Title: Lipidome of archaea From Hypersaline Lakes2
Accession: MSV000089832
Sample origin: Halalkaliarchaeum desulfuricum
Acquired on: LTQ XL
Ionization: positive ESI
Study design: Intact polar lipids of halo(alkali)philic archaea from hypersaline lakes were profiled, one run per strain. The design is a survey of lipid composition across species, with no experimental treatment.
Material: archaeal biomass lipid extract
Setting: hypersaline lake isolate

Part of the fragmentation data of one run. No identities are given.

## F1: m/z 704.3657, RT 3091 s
strong (>30%): 693.994 694.619
medium (5-30%): 695.269 569.160 570.017 251.793 672.514 376.917
weak (<5%): 650.242 685.578 221.166 177.179 339.239

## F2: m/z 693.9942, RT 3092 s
strong (>30%): 569.115 672.282 376.913
medium (5-30%): 649.991 265.203 177.209 295.725 560.579 243.233 317.733 354.802 339.262 383.431 309.343 550.536 252.306 594.466 650.716 603.498 370.443 449.776 332.754 398.720 472.045 546.821 652.455 199.197 471.140 570.134 421.037 397.718 524.965 515.974 561.373 340.028 282.300

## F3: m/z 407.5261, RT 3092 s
strong (>30%): 360.330
medium (5-30%): 361.389

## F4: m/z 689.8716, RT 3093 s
strong (>30%): 681.306
medium (5-30%): 568.904 569.679 341.960 659.155 364.042 273.841 229.773 177.208 385.773 357.264 637.039 313.240 251.828 672.703 265.244 317.789 221.111 295.675
weak (<5%): 407.803 309.308 353.422 615.130 637.812 671.874 680.563

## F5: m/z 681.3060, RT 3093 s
strong (>30%): 568.828 659.292 636.864 229.795
medium (5-30%): 273.824 319.714 560.046 342.037 363.796 243.261 313.220 220.967 569.617 357.392 309.095 295.712 353.276 494.362 385.965 480.538 561.778 524.668 265.001 547.514 223.105 533.421 570.342 201.152 621.516 628.102 177.151 591.349 397.469 429.846 615.487 672.751

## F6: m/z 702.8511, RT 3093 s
strong (>30%): 694.094 569.157 694.755
medium (5-30%): 377.010 693.414 650.035 221.231 398.979 685.162 251.824 354.961 273.815 570.162 177.138 229.784 650.804 383.446 265.177 686.211 282.319 671.910 672.510 641.112 420.909 627.884 353.424 560.339 515.578 673.409 493.735 317.808 309.217 525.145 355.983
weak (<5%): 679.529 494.400

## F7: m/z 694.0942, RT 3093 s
strong (>30%): 650.126 671.976 568.915 569.589 376.919 251.882 339.376 309.160 221.154 295.042 550.759 354.892 462.707
medium (5-30%): 580.197 560.281 243.243 471.546 199.203 594.538 679.681 663.021 314.341 651.280 464.155 443.081 652.680 628.083 489.433 275.317 317.739 586.039 340.378 647.322 683.490 485.235 539.942

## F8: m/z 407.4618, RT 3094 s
strong (>30%): 360.421

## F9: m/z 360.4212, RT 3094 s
strong (>30%): 225.165 328.827 191.212 343.109
medium (5-30%): 133.077 315.218

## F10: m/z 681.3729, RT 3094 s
strong (>30%): 663.477 664.481
medium (5-30%): 671.979 672.839 547.062 569.126 221.232 251.722 177.213
weak (<5%): 637.144 273.893 650.241 670.767

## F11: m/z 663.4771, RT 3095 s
strong (>30%): 607.396 608.445
medium (5-30%): 551.403 552.476

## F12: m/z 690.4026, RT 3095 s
strong (>30%): 681.236
medium (5-30%): 568.898 569.639 682.248 364.010 357.271 637.240 221.232 385.955 177.147 407.981 273.810 313.292
weak (<5%): 265.266 341.684 229.848 680.534 429.864 672.793 659.760 658.960 309.349

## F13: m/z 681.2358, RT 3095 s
strong (>30%): 568.866 341.918 659.193 363.881 221.251 636.937
medium (5-30%): 560.576 569.648 251.857 385.791 313.315 177.218 614.864 660.095 309.072 627.675 265.186 282.220 296.087 353.343 515.800 561.921 319.903 481.725 272.852 430.305 407.822 283.178 449.895 250.733 207.849 524.607 397.377 284.109 584.713 540.321

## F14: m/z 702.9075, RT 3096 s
strong (>30%): 694.151 569.180
medium (5-30%): 251.807 273.767 377.047 695.162 383.429 650.078 229.761 693.148 570.127 398.698 265.319 672.686 309.279 685.763 421.020 354.861
weak (<5%): 353.285 671.981 560.197 640.746 471.810 282.256

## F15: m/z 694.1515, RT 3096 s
strong (>30%): 569.153 672.056
medium (5-30%): 229.761 251.894 326.254 376.863 640.920 398.909 177.204 353.189 546.917 679.569 597.601 531.130 273.842 570.119 265.230 354.783 516.187 441.499 560.545 432.424 652.452 283.264 354.065 383.372 428.919 647.379 669.011 559.679 583.884 309.367 243.767 374.307 487.071 388.323

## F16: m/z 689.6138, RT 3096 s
strong (>30%): 681.160 568.996
medium (5-30%): 569.668 363.933 637.211 341.796 659.063 251.720 407.962 273.730 295.959 357.431 385.908 229.831 265.268 177.182 672.422 671.340 313.350 309.309 659.801 682.196 353.244 524.514 317.700 319.970
weak (<5%): 429.798 282.282 199.215

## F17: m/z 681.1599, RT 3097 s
strong (>30%): 568.916 614.976 637.623 569.559 320.028 221.247 341.848 659.002 229.739 441.694
medium (5-30%): 385.383 357.263 451.926 273.876 353.182 295.024 250.994 251.836 361.668 659.797 326.385 219.131 265.280 560.531 309.205 383.990 313.215 596.060 427.940 295.883 238.201 317.711 571.104 386.290 407.871 652.838

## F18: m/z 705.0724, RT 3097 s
strong (>30%): 694.746 693.992
medium (5-30%): 569.169 695.786 672.304 221.198 251.786 177.126
weak (<5%): 650.974 685.229 570.193 398.912 265.300 229.881

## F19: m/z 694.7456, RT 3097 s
strong (>30%): 569.130 650.222
medium (5-30%): 672.738 376.759 273.806 399.181 251.760 570.168 265.219 383.414 243.181 560.296 354.703 420.908 309.319 353.308 561.112 640.934 627.946 471.821 647.253 317.709 546.873 515.670 550.442 493.656 370.317 199.168 651.288 679.547 464.818 471.064 445.390 551.795 406.133 597.852

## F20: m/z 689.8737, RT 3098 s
strong (>30%): 680.961 681.667 569.083
medium (5-30%): 342.009 221.111 385.961 251.893 659.320 672.229 637.703 363.762 265.136 357.311 177.077 570.101 407.714 636.930 364.420 295.780 319.921 309.277 560.373 353.237 615.304 494.089 524.598 430.216
weak (<5%): 628.223 673.377 605.975 583.966 427.819 450.112 480.396 540.202 326.344

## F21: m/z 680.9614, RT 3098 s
strong (>30%): 568.900 569.628 341.689 364.007 637.141 273.708 659.338 407.758 221.244
medium (5-30%): 313.233 615.263 386.009 547.243 229.779 357.186 319.783 480.496 339.874 397.401 606.652 265.289 309.324 627.991 628.721 577.425 296.288 383.724 282.258 243.011 634.790 472.215 295.343 612.354 177.172 621.464 637.966

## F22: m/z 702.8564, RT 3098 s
strong (>30%): 693.994 569.107 694.742
medium (5-30%): 221.170 693.263 672.328 251.793 570.076 295.776 177.097 650.790 317.743 649.864 685.535 399.070 265.236 309.253 686.341 641.206 353.297 377.735 420.793 560.313 494.038 376.722 354.921 398.269 326.347 673.243 652.450 508.715
weak (<5%): 405.969 382.870 515.562 443.044 471.816

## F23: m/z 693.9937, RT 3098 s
strong (>30%): 568.982 569.777
medium (5-30%): 265.202 560.475 353.307 650.125 221.156 672.124 354.982 177.182 376.917 420.664 273.720 641.109 471.700 229.830 267.323 640.008 647.331 321.654 275.256 296.681 388.127 284.261 309.106 617.686 175.004 608.414 558.945 662.565 606.115 628.139 546.975 596.689 580.414 440.252

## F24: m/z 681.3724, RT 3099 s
strong (>30%): 663.480 664.483 672.195
medium (5-30%): 673.181 546.898 547.618 568.933 221.181 251.770 628.666 342.067 295.887 309.234
weak (<5%): 637.166 177.198 538.169 679.651

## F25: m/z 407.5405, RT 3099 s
strong (>30%): 360.444

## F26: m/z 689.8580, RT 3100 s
strong (>30%): 680.954 569.156 681.693
medium (5-30%): 341.968 385.939 221.144 659.336 251.931 363.710 229.811 177.165 357.361 313.335 672.371 407.741 265.167 637.023 673.271 570.071 637.677 319.822 671.253 309.234 538.189 679.539 471.723 561.036 295.826 605.965 560.162
weak (<5%): 199.213 243.296 615.056 480.677 342.913 495.813

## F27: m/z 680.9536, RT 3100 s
strong (>30%): 568.875 364.135 637.098 637.797 560.585 341.856 229.798 221.177
medium (5-30%): 385.733 177.220 480.180 273.713 295.791 265.135 251.777 525.147 659.071 319.656 357.440 583.957 283.233 309.279 569.658 207.877 621.349 562.504 356.752 659.741 243.810 533.393 554.382 243.204 269.282 185.842 391.917 272.777

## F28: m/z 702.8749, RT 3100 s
strong (>30%): 693.922 569.117 694.708
medium (5-30%): 672.198 570.101 221.170 273.831 251.861 376.768 685.850 295.682 177.197 692.231 650.803 317.672 649.878 265.212 355.094 560.679 353.246 383.458 684.901 640.904 399.097 575.106 515.734 627.767 494.084 683.770 309.165
weak (<5%): 673.351 695.612 679.527 356.084 559.517 442.391

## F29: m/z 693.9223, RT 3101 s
strong (>30%): 568.962
medium (5-30%): 569.904 353.329 229.749 354.860 273.898 376.859 339.364 650.005 265.125 398.981 597.195 547.164 515.882 647.419 177.163 618.060 295.915 559.315 317.818 383.122 243.260 309.379 598.006 553.065 199.214 650.671 561.186 311.026 494.584 397.382 670.064 471.989 486.982 326.378
weak (<5%): 451.296

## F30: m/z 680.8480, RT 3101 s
strong (>30%): 663.505
medium (5-30%): 672.289 664.474 546.912 568.980 547.636 628.469 671.467
weak (<5%): 341.917 251.790

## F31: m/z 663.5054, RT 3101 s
strong (>30%): 607.477
medium (5-30%): 551.385 608.439

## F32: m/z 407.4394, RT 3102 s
strong (>30%): 360.371
medium (5-30%): 361.427

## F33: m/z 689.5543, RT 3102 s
strong (>30%): 681.208 568.871
medium (5-30%): 569.631 341.967 637.173 385.909 363.967 221.219 659.742 313.338 177.101 273.890 357.198 672.758 407.990 658.975 265.323 229.866 319.851 682.056 671.762 309.272 317.740 429.762 524.647 353.326 570.665
weak (<5%): 638.080 449.545 243.157 679.252 562.223 397.362 560.237 628.127 615.020

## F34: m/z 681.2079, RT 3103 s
strong (>30%): 568.861 363.855 385.914 659.220 637.037
medium (5-30%): 177.169 605.875 341.741 569.657 319.812 397.392 273.705 357.360 344.296 295.687 430.123 370.689 313.284 282.308 452.249 360.694 577.096 592.756 309.190 615.110 327.328 353.416 473.553 223.171 407.768 524.640 634.598 622.512 178.061 377.433 361.933

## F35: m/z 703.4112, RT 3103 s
strong (>30%): 694.208 569.170
medium (5-30%): 695.240 693.033 650.235 672.243 177.127 221.173 570.089 685.682 673.299 376.997
weak (<5%): 265.220 354.717 229.764

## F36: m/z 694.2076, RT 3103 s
strong (>30%): 569.133 650.434
medium (5-30%): 265.207 229.797 377.100 560.720 251.862 353.301 487.007 295.738 672.011 443.058 570.089 546.956 506.511 332.880 547.583 672.755 649.170 326.253 405.811 309.271 550.681 296.360 355.028 221.225 673.675 679.724 652.643 531.034 662.854 207.886 340.025 243.062 398.211 472.039

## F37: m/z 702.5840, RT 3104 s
strong (>30%): 569.096 693.953 694.698
medium (5-30%): 650.284 570.070 693.022 251.768 229.790 691.729 221.123 685.649 353.090 383.440 265.104 399.128 672.643 295.918 354.703 177.132 671.971 684.760 376.810 207.844 679.479 309.211 647.434 683.822 493.828 560.386 295.186 640.723 652.472 420.697 427.353 442.702 686.614

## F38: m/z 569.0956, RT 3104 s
strong (>30%): 560.327 229.744 561.025 133.106 273.889 265.018 524.890
medium (5-30%): 547.164 397.372 185.827 265.975 539.579 309.271 472.502 503.083 273.077 494.481 267.996 471.864 476.084 339.702 443.317 383.986 415.106 282.340 361.926 338.970 459.191 449.694 370.412 326.193 413.955 516.248 552.042 350.994 178.137

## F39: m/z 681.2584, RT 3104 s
strong (>30%): 663.556 664.507 672.211
medium (5-30%): 547.077 569.063 673.218 273.904 295.681 177.119 221.201
weak (<5%): 341.994 659.178

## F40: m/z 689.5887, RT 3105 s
strong (>30%): 681.233 569.101
medium (5-30%): 363.986 273.879 659.269 251.758 341.929 385.853 221.130 407.987 295.744 357.277 313.311 317.847 636.945 672.357 177.156 570.071 637.733 309.268 560.158 524.724 494.006
weak (<5%): 339.724 282.219 449.972 628.273 615.199 547.445
